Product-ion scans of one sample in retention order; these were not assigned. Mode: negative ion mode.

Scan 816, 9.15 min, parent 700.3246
       m/e         RA
---------------------
   126.904         92
   312.293        999
   313.297        325
   367.362         82
   368.361         84
   456.260        101
   456.276        199
   476.262         98
   476.277        293
   496.277        232
   497.288        105
   516.288        144
   642.574        119

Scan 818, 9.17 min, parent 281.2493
       m/e         RA
---------------------
   281.197         28
   281.250        999

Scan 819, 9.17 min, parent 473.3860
       m/e         RA
---------------------
   219.087        118
   388.285        176
   457.359        108
   473.389        999

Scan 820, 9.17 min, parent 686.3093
       m/e         RA
---------------------
   312.291        999
   313.296        354
   516.287        472
   641.555        400

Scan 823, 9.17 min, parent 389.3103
       m/e         RA
---------------------
   329.288        999

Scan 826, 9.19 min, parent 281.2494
       m/e         RA
---------------------
   281.250        999

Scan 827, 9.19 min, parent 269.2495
       m/e         RA
---------------------
   269.249        999

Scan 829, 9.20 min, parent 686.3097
       m/e         RA
---------------------
   312.293        999
   355.315        248
   641.579        360

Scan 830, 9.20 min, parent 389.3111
       m/e         RA
---------------------
   221.152        721
   329.286        999

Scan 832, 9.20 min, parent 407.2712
       m/e         RA
---------------------
   389.257        999
   390.255        327
   391.253        127
   407.267        473

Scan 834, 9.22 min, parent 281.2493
       m/e         RA
---------------------
   159.481         23
   281.250        999

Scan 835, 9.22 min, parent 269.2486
       m/e         RA
---------------------
   269.246        999

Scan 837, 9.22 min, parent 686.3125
       m/e         RA
---------------------
   281.252        440
   312.292        999
   437.823        348
   641.571        586

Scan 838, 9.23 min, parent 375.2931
       m/e         RA
---------------------
   281.248        999

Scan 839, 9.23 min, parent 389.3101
       m/e         RA
---------------------
   329.287        999

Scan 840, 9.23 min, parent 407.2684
       m/e         RA
---------------------
   389.255        999
   389.279         54
   390.256        355
   391.231         60
   391.253        139
   407.268        598

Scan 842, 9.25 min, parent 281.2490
       m/e         RA
---------------------
   133.467         19
   281.249        999

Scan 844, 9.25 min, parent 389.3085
       m/e         RA
---------------------
   329.292        999

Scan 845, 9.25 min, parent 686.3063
       m/e         RA
---------------------
   312.292        999
   641.576        648

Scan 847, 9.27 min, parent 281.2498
       m/e         RA
---------------------
   281.249        999

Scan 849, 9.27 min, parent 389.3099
       m/e         RA
---------------------
   329.285        999

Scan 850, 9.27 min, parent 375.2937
       m/e         RA
---------------------
   281.252        999

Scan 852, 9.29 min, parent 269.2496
       m/e         RA
---------------------
   182.758         77
   269.249        999

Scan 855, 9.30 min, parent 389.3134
       m/e         RA
---------------------
   329.286        999

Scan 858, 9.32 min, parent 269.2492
       m/e         RA
---------------------
   269.248        999

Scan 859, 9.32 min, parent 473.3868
       m/e         RA
---------------------
   219.089         89
   457.357        132
   473.386        999

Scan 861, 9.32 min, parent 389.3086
       m/e         RA
---------------------
   329.289        999

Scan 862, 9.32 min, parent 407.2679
       m/e         RA
---------------------
   389.255        999
   390.255        194
   407.264        251

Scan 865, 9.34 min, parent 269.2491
       m/e         RA
---------------------
   269.250        999

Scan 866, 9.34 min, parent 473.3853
       m/e         RA
---------------------
   473.384        999

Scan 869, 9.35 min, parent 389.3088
       m/e         RA
---------------------
   329.282        999
   329.293        916

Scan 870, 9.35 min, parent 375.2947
       m/e         RA
---------------------
   281.249        999

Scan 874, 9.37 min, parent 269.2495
       m/e         RA
---------------------
   269.250        999

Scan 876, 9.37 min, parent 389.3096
       m/e         RA
---------------------
   329.289        999

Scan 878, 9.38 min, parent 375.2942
       m/e         RA
---------------------
   374.269        999

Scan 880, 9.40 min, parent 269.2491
       m/e         RA
---------------------
   269.249        999

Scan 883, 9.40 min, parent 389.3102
       m/e         RA
---------------------
   329.286        999
   330.274        560

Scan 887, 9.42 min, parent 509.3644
       m/e         RA
---------------------
   433.257        999

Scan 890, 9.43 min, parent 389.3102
       m/e         RA
---------------------
   329.288        999

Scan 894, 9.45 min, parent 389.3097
       m/e         RA
---------------------
   329.291        999

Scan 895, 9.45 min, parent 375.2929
       m/e         RA
---------------------
   281.253        999

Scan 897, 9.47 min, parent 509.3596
       m/e         RA
---------------------
   363.187        999

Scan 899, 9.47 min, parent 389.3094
       m/e         RA
---------------------
   329.282        808
   329.292        999

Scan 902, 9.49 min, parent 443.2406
       m/e         RA
---------------------
   329.282        999

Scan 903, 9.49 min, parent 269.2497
       m/e         RA
---------------------
   269.250        999

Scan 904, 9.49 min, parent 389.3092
       m/e         RA
---------------------
   329.287        780
   330.293        999

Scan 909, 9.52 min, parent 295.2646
       m/e         RA
---------------------
   295.263        999

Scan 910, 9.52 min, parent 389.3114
       m/e         RA
---------------------
   330.294        999

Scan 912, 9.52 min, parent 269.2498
       m/e         RA
---------------------
   269.248        999

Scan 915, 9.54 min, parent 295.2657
       m/e         RA
---------------------
   295.265        999

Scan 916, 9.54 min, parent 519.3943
       m/e         RA
---------------------
   473.386        999
   474.387        296

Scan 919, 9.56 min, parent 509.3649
       m/e         RA
---------------------
   126.905        999

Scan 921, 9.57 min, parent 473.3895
       m/e         RA
---------------------
   387.279        127
   457.359        204
   473.386        999

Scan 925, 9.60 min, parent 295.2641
       m/e         RA
---------------------
   295.264        999

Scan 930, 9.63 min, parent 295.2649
       m/e         RA
---------------------
   240.124         41
   295.265        999

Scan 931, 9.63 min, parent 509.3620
       m/e         RA
---------------------
   509.260        999

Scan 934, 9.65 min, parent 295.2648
       m/e         RA
---------------------
   234.266         22
   295.265        999

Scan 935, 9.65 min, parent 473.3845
       m/e         RA
---------------------
   387.272        111
   473.385        999

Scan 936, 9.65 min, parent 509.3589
       m/e         RA
---------------------
   363.185        999

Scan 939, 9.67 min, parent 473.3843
       m/e         RA
---------------------
   387.278         68
   473.387        999

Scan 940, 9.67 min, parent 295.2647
       m/e         RA
---------------------
   161.053         36
   295.265        999

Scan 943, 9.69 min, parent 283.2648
       m/e         RA
---------------------
   221.063        286
   283.264        999

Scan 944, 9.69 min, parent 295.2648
       m/e         RA
---------------------
   295.266        999

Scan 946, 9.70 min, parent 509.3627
       m/e         RA
---------------------
   509.249        999

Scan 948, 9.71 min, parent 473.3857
       m/e         RA
---------------------
   219.090        192
   473.386        999

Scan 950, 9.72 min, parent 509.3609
       m/e         RA
---------------------
   221.063        884
   255.231        999

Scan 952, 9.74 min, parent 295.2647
       m/e         RA
---------------------
   165.111         34
   295.265        999

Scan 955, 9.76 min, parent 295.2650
       m/e         RA
---------------------
   294.669         16
   295.265        999
   295.287         15

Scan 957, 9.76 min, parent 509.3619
       m/e         RA
---------------------
   363.181        976
   433.264        999

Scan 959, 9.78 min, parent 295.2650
       m/e         RA
---------------------
   295.265        999

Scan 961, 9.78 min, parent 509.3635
       m/e         RA
---------------------
   281.248        847
   463.274        999

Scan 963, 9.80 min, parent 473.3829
       m/e         RA
---------------------
   219.088        180
   387.276        117
   473.385        999

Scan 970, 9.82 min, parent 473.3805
       m/e         RA
---------------------
   219.087        193
   457.356        138
   473.385        999

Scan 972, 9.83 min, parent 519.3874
       m/e         RA
---------------------
   161.099         81
   473.385        999
   474.388        464
   475.391         75

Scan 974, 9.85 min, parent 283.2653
       m/e         RA
---------------------
   283.262        999

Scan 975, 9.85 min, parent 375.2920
       m/e         RA
---------------------
   301.217        999

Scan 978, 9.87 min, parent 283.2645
       m/e         RA
---------------------
   221.069         80
   283.264        999

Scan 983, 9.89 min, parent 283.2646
       m/e         RA
---------------------
   283.263        999

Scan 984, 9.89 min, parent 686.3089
       m/e         RA
---------------------
   312.290        242
   641.575        999
   642.568        268

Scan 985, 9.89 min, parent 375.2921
       m/e         RA
---------------------
   279.228        999

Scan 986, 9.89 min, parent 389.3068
       m/e         RA
---------------------
   329.287        999

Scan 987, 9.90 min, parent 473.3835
       m/e         RA
---------------------
   457.261        181
   473.387        999

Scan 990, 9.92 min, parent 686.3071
       m/e         RA
---------------------
   126.906        285
   312.290        360
   325.003        257
   641.566        999

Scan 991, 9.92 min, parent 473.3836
       m/e         RA
---------------------
   144.990         86
   219.087         76
   457.353         74
   473.387        999

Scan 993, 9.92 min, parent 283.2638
       m/e         RA
---------------------
   283.264        999

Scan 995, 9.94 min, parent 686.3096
       m/e         RA
---------------------
   312.293        468
   476.271        517
   641.576        999
   642.578        559

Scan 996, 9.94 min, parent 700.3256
       m/e         RA
---------------------
   227.204        208
   312.292        766
   313.293        230
   456.263        142
   476.279        140
   516.290        176
   641.575        999
   642.578        296

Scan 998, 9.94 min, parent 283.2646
       m/e         RA
---------------------
   171.342         25
   283.265        999

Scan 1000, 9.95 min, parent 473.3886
       m/e         RA
---------------------
   387.280        114
   473.386        999

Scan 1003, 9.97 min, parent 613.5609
       m/e         RA
---------------------
   283.264        999
   284.269        136

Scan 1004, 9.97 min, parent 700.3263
       m/e         RA
---------------------
   126.904        144
   227.200        300
   312.290        887
   313.295        274
   456.269        188
   463.287        185
   476.269        131
   477.281        144
   497.291        153
   516.279        223
   641.571        999
   642.572        329

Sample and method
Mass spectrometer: Bruker timsTOF
Study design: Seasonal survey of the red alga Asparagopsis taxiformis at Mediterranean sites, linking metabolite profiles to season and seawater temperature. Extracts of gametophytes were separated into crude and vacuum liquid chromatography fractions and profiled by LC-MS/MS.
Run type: blank
Title: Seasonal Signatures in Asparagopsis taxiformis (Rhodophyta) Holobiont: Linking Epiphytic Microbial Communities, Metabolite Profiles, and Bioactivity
